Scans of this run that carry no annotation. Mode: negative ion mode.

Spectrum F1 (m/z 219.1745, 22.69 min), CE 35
> 219.175(100)
> 94.992(1)
> 78.958(1)

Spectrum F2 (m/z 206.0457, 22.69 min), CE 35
> 188.939(10)
> 166.053(100)
> 162.959(2)
> 140.965(2)
> 79.956(6)
> 74.992(4)
> 56.994(3)

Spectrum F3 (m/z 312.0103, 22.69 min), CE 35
> 166.053(100)
> 79.956(6)

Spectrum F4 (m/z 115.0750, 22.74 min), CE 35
> 115.075(45)
> 98.023(4)
> 78.005(4)
> 74.992(8)
> 72.016(7)
> 71.049(18)
> 71.012(100)
> 68.994(13)
> 68.969(3)
> 59.012(5)

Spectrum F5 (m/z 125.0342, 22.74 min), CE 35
> 125.034(100)
> 110.036(39)
> 91.244(42)
> 78.529(38)
> 73.754(35)
> 65.997(54)
> 51.284(42)

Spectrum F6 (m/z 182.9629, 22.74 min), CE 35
> 182.963(7)
> 138.940(3)
> 112.984(5)
> 112.960(100)
> 86.049(2)
> 78.951(2)
> 68.994(5)
> 53.937(2)

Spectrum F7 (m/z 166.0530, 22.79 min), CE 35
> 166.053(100)
> 140.977(2)
> 122.966(3)
> 80.964(3)
> 79.956(35)
> 68.994(8)
> 60.992(1)

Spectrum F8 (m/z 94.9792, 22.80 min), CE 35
> 94.979(79)
> 76.969(100)

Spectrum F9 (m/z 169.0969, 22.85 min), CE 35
> 169.097(100)
> 153.191(4)
> 142.122(5)
> 125.095(9)
> 71.012(10)

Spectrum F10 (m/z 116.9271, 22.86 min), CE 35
> 116.927(100)
> 101.932(2)
> 99.924(18)
> 99.007(2)
> 82.986(2)
> 73.028(24)
> 72.968(8)
> 71.049(2)
> 67.014(2)
> 60.992(22)

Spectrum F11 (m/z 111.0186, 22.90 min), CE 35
> 111.019(100)
> 65.997(59)

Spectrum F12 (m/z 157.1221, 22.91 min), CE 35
> 157.122(100)
> 113.095(3)
> 113.059(8)
> 90.970(56)
> 78.958(4)
> 74.992(3)

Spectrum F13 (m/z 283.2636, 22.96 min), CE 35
> 283.264(100)
> 166.053(1)

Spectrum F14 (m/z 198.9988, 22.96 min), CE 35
> 154.958(4)
> 146.986(17)
> 130.991(3)
> 128.995(100)
> 78.958(3)
> 68.994(28)
> 58.992(23)

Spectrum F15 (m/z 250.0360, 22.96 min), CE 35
> 166.053(100)
> 79.956(3)

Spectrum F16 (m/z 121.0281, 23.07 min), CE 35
> 121.028(100)
> 94.992(44)
> 94.028(2)
> 93.033(17)
> 73.940(2)
> 54.081(2)
> 52.007(2)

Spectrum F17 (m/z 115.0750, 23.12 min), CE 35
> 115.075(44)
> 98.023(3)
> 87.055(7)
> 79.052(3)
> 71.049(13)
> 71.012(100)
> 68.994(14)
> 65.033(4)
> 59.012(6)

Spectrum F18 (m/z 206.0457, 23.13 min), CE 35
> 188.938(7)
> 166.053(100)
> 79.956(7)
> 56.994(5)

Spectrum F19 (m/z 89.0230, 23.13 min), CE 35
> 89.023(100)
> 73.010(6)

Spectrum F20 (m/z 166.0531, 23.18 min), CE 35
> 166.053(100)
> 140.977(2)
> 122.966(4)
> 80.964(3)
> 79.956(37)
> 68.994(8)
> 60.992(1)

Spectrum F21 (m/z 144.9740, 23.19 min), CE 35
> 101.059(10)
> 100.984(16)
> 99.042(5)
> 83.049(7)
> 60.992(12)
> 56.994(100)

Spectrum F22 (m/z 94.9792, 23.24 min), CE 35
> 94.979(84)
> 76.969(100)

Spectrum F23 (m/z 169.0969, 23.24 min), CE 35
> 169.097(100)
> 142.122(5)
> 140.071(3)
> 125.096(8)
> 71.065(2)
> 71.012(5)
> 66.034(4)

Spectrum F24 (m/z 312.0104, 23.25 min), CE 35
> 166.074(2)
> 166.053(100)
> 79.956(4)

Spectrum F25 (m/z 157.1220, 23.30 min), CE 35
> 157.122(100)
> 113.059(10)
> 90.970(7)
> 70.953(2)
> 67.998(2)
> 66.059(2)
> 60.007(2)

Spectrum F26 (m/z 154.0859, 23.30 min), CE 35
> 154.086(100)
> 148.147(7)
> 145.059(8)
> 127.074(8)
> 79.869(7)

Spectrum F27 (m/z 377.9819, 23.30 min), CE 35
> 188.938(3)
> 167.056(3)
> 166.053(100)
> 79.956(4)

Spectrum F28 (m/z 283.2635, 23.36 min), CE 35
> 283.264(100)
> 253.146(1)

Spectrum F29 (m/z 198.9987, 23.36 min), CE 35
> 146.986(12)
> 130.991(2)
> 128.995(100)
> 68.994(23)
> 58.992(18)

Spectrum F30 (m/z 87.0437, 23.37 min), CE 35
> 87.044(100)
> 74.934(3)
> 50.003(2)

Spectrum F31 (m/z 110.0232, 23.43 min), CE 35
> 78.939(94)
> 64.817(100)
> 64.559(75)
> 63.689(79)
> 51.309(76)

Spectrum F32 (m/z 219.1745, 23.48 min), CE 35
> 219.269(1)
> 219.174(100)
> 219.134(1)
> 219.115(1)
> 219.091(1)

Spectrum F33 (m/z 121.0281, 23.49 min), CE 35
> 121.028(100)
> 107.981(2)
> 94.992(26)
> 93.033(19)
> 79.956(2)

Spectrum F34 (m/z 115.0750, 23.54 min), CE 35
> 115.075(56)
> 87.055(6)
> 74.024(4)
> 73.040(4)
> 71.049(14)
> 71.012(100)
> 68.994(13)
> 59.012(5)

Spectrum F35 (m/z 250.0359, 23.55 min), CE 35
> 166.053(100)
> 79.956(4)

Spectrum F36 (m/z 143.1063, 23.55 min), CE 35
> 143.106(100)
> 135.111(4)
> 99.044(11)
> 78.999(15)

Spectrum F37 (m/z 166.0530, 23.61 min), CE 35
> 166.053(100)
> 140.976(1)
> 122.966(2)
> 80.964(3)
> 79.956(33)
> 68.994(7)
> 60.992(1)

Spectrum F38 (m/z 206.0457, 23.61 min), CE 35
> 188.938(3)
> 166.053(100)
> 79.956(7)
> 56.994(3)

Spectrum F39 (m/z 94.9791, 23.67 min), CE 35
> 94.979(76)
> 76.969(100)

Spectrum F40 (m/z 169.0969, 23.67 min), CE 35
> 169.097(100)
> 142.123(3)
> 125.096(7)
> 109.964(2)
> 71.012(7)
> 58.085(2)

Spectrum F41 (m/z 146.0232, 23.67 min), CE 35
> 61.987(100)
> 59.012(39)
> 56.994(48)
> 55.953(42)

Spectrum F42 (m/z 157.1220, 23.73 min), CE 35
> 157.122(100)
> 113.059(12)
> 90.970(4)
> 67.930(2)

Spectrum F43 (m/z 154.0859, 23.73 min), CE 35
> 154.086(100)
> 105.785(6)
> 94.262(7)
> 91.243(9)
> 76.026(5)
> 74.726(5)
> 72.392(7)
> 60.596(5)

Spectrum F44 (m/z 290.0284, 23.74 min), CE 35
> 192.916(6)
> 166.053(100)
> 123.294(6)
> 92.002(5)
> 91.242(8)
> 86.719(5)
> 84.163(6)
> 80.591(5)
> 59.242(5)

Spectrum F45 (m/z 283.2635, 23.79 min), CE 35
> 283.263(100)
> 220.141(1)

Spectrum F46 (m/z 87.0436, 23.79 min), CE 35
> 87.067(4)
> 87.044(100)
> 87.007(3)

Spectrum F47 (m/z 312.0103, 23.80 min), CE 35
> 201.095(3)
> 183.011(2)
> 166.053(100)
> 166.032(3)
> 124.860(2)
> 79.956(7)

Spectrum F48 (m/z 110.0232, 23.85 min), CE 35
> 105.335(100)
> 85.094(96)
> 62.075(93)
> 59.243(94)

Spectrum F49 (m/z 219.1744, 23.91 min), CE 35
> 219.263(1)
> 219.220(1)
> 219.175(100)
> 219.140(1)
> 219.114(1)
> 219.075(1)

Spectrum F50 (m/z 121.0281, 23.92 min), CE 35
> 121.028(100)
> 94.991(16)
> 93.033(16)
> 82.036(2)

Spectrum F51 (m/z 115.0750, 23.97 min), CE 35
> 115.075(57)
> 75.071(3)
> 71.049(12)
> 71.012(100)
> 68.994(16)

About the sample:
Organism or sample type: Mus musculus
MS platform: Thermo Q Exactive Orbitrap
Time: embryonic day 10
Health: diabetic pregnancy (hyperglycemic)
Material: fetal heart
Treatment: 13C-glucose infusion of dam for 3 hours
Genotype: Akita diabetic dam
This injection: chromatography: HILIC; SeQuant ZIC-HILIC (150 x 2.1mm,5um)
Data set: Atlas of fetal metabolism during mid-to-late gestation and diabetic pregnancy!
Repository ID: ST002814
